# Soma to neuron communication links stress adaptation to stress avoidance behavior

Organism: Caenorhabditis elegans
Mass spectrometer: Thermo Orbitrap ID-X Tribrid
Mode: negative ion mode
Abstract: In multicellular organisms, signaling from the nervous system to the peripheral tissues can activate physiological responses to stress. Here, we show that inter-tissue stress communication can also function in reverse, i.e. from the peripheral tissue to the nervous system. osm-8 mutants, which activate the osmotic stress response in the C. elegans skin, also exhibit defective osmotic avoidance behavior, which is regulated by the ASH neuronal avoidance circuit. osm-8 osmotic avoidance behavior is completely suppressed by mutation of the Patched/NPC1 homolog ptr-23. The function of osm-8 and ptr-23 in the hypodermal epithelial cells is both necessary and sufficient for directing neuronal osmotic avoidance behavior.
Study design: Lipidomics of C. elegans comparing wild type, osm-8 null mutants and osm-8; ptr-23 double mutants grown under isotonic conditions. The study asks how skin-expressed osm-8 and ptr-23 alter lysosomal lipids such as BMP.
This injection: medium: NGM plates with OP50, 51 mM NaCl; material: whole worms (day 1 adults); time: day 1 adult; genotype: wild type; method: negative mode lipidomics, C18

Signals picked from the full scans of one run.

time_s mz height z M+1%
1095 549.2914 7.0e4 - -
1095 519.2444 6.7e4 - -
1095 481.2288 6.6e4 - -
1097 810.6827 5.4e5 1 39
1097 1333.2388 5.2e5 1 55
1097 620.5973 4.4e5 1 59
1097 934.8797 4.2e5 1 64
1097 780.5816 3.7e5 1 68
1097 714.6535 3.7e5 - -
1097 742.6190 3.5e5 - -
1097 693.6138 3.3e5 - -
1097 906.8473 3.2e5 - -
1097 740.6404 3.1e5 1 54
1097 738.6236 3.0e5 - -
1097 739.6193 2.8e5 1 55
1097 819.5678 2.8e5 - -
1097 734.6409 2.6e5 - -
1097 770.6505 1.8e5 - -
1097 808.5980 1.8e5 - -
1097 780.6348 1.7e5 - -
1097 762.6231 1.6e5 - -
1097 875.7205 1.5e5 - -
1097 790.6229 1.5e5 - -
1097 1366.2662 1.5e5 - -
1097 724.6078 1.4e5 - -
1097 838.6757 1.4e5 - -
1097 910.7350 1.3e5 - -
1097 874.6349 1.3e5 1 86
1097 656.5753 1.3e5 - -
1097 663.6035 1.2e5 - -
1097 768.6355 1.1e5 - -
1097 424.3793 1.0e5 - -
1097 770.4706 9.6e4 2 75
1097 657.5789 9.0e4 - -
1097 778.6177 8.6e4 - -
1097 768.6725 7.8e4 - -
1097 463.2546 6.8e4 - -
1097 280.2362 5.7e4 - -
1097 289.0310 5.6e4 - -
1099 808.6663 1.7e5 - -
1100 487.2907 5.6e4 - -
1102 824.6605 4.5e5 1 60
1102 804.6713 3.6e5 - -
1102 840.6909 2.9e5 1 73
1102 982.7157 2.8e5 - -
1102 903.6885 1.7e5 - -
1102 271.1550 1.0e5 - -
1102 547.2759 6.6e4 - -
1102 920.7513 6.5e4 - -
1103 887.7212 4.3e5 1 66
1103 978.7153 8.1e4 - -
1105 708.6144 4.1e5 1 46
1105 826.6324 3.0e5 1 57
1105 634.5777 9.2e4 - -
1105 421.2076 7.9e4 - -
1105 272.1220 5.6e4 - -
1106 932.7406 4.5e5 1 58
1106 758.4702 1.3e5 2 96
1108 788.6170 1.3e5 - -
1108 966.7519 1.3e5 1 58
1108 992.7679 9.2e4 1 70
1108 1016.7683 8.5e4 1 82
1108 1014.7484 7.3e4 1 99
1108 503.2496 6.2e4 - -
1109 391.1606 6.6e4 - -
1111 712.6466 3.6e5 - -
1111 931.7235 6.5e4 - -
1111 369.2644 5.7e4 - -
1111 339.1446 5.6e4 - -
1111 355.1394 5.3e4 - -
1112 273.0979 2.4e5 - -
1112 949.7581 1.6e5 1 74
1112 445.2441 1.1e5 - -
1112 311.2227 9.6e4 - -
1112 399.2021 9.3e4 - -
1112 267.1238 8.7e4 - -
1112 261.0979 8.5e4 - -
1112 263.9497 7.3e4 - -
1112 325.2384 6.9e4 - -
1112 385.3140 6.2e4 - -
1112 471.2597 6.1e4 - -
1112 369.1551 5.9e4 - -
1112 383.1708 5.8e4 - -
1112 339.1810 5.7e4 - -
1112 399.1657 5.3e4 - -
1114 697.6097 5.4e5 - -
1114 876.6475 3.5e5 1 52
1114 778.6167 3.2e5 - -
1114 468.2817 1.0e5 - -
1114 281.1394 7.3e4 - -
1114 341.9657 6.6e4 - -
1114 427.1970 6.4e4 - -
1114 318.1638 6.2e4 - -
1114 299.2226 6.0e4 - -
1114 403.1607 5.6e4 - -
1114 425.3269 5.2e4 - -
1115 285.0980 7.8e4 - -
1115 682.5978 7.6e4 - -
1115 957.7390 7.3e4 1 67
1117 914.7294 4.9e5 1 53
1117 919.7234 1.3e5 1 76
1117 341.1966 8.9e4 - -
1117 417.2491 7.3e4 - -
1117 917.7051 6.9e4 - -
1117 311.2591 6.3e4 - -
1117 347.1345 5.9e4 - -
1117 316.1482 5.2e4 - -
1118 759.6461 2.9e5 - -
1118 313.0784 2.8e5 - -
1118 782.5964 2.6e5 - -
1118 622.6125 1.7e5 - -
1118 980.7671 1.4e5 - -
1118 651.5566 1.3e5 - -
1118 720.6507 1.2e5 - -
1118 677.5722 1.1e5 - -
1118 764.6380 9.5e4 - -
1120 765.4783 9.2e4 - -
1120 750.6614 5.9e4 - -
1121 715.6200 3.9e5 - -
1121 901.7370 2.1e5 1 51
1121 954.7518 1.5e5 1 59
1121 317.9766 7.0e4 - -
1121 413.1814 6.2e4 - -
1123 401.1814 1.3e5 - -
1123 343.1395 1.1e5 - -
1123 794.6489 1.0e5 1 81
1123 1012.7720 8.7e4 - -
1123 363.1657 7.9e4 - -
1123 782.6872 7.8e4 - -
1123 261.1342 7.3e4 - -
1123 768.6713 7.3e4 - -
1123 517.3017 7.2e4 - -
1123 349.1501 6.8e4 - -
1123 533.2602 6.5e4 - -
1123 371.2436 5.5e4 - -
1124 776.6375 4.0e5 1 66
1124 748.6060 3.2e5 - -
1124 814.5835 3.1e5 1 40
1124 810.6818 2.1e5 - -
1124 784.5733 1.7e5 - -
1124 948.8944 1.7e5 1 69
1124 740.6404 1.6e5 - -
1124 920.8638 1.3e5 - -
1124 1493.9483 1.3e5 1 85
1124 888.6516 1.1e5 - -
1124 752.6402 9.6e4 - -
1124 315.1085 8.3e4 - -
1124 765.9797 8.0e4 - -
1124 397.1865 7.3e4 - -
1124 946.7432 7.0e4 - -
1124 890.7404 7.0e4 - -
1124 347.2072 6.7e4 - -
1124 545.2966 6.5e4 - -
1124 295.2278 6.2e4 - -
1124 728.5593 5.7e4 - -
1124 471.2233 5.5e4 - -
1126 680.6192 3.5e5 1 65
1126 797.6496 2.3e5 - -
1126 694.6671 1.9e5 - -
1126 981.7385 9.4e4 - -
1126 385.2229 8.0e4 - -
1126 889.7363 7.4e4 - -
1126 256.1998 6.2e4 - -
1126 531.3172 5.9e4 - -
1126 561.2915 5.8e4 - -
1126 385.2956 5.3e4 - -
1126 431.2647 5.2e4 - -
1128 838.6747 5.0e5 1 51
1128 856.6325 4.8e5 - -
1128 759.4779 2.4e5 2 92
1128 890.6624 9.1e4 - -
1128 473.2746 8.0e4 - -
1128 417.1764 7.9e4 - -
1128 383.2072 5.6e4 - -
1129 1028.7676 5.4e5 1 63
1129 721.5982 2.3e5 1 49
1129 852.6476 8.2e4 - -
1129 283.2278 7.7e4 - -
1129 719.4651 5.6e4 - -
1131 695.5830 3.5e5 1 44
1131 1002.7515 3.2e5 1 58
1131 947.7583 2.0e5 - -
1131 840.6476 1.2e5 1 66
1131 722.6302 1.1e5 - -
1131 708.6144 8.5e4 - -
1131 1006.7833 8.3e4 1 66
1131 907.7234 5.7e4 - -
1132 465.4674 5.0e5 1 33
1132 648.5933 3.3e5 - -
1132 968.7661 1.2e5 - -
1132 1014.7887 8.7e4 1 64
1134 945.7388 2.1e5 1 54
1134 319.1398 8.2e4 - -
1135 726.6616 1.9e5 - -
1135 921.7377 7.7e4 - -
1135 1031.7828 6.3e4 - -
1135 978.7490 5.8e4 - -
1137 387.2385 5.2e4 - -
1138 313.0784 2.8e5 - -
1138 722.6667 9.0e4 - -
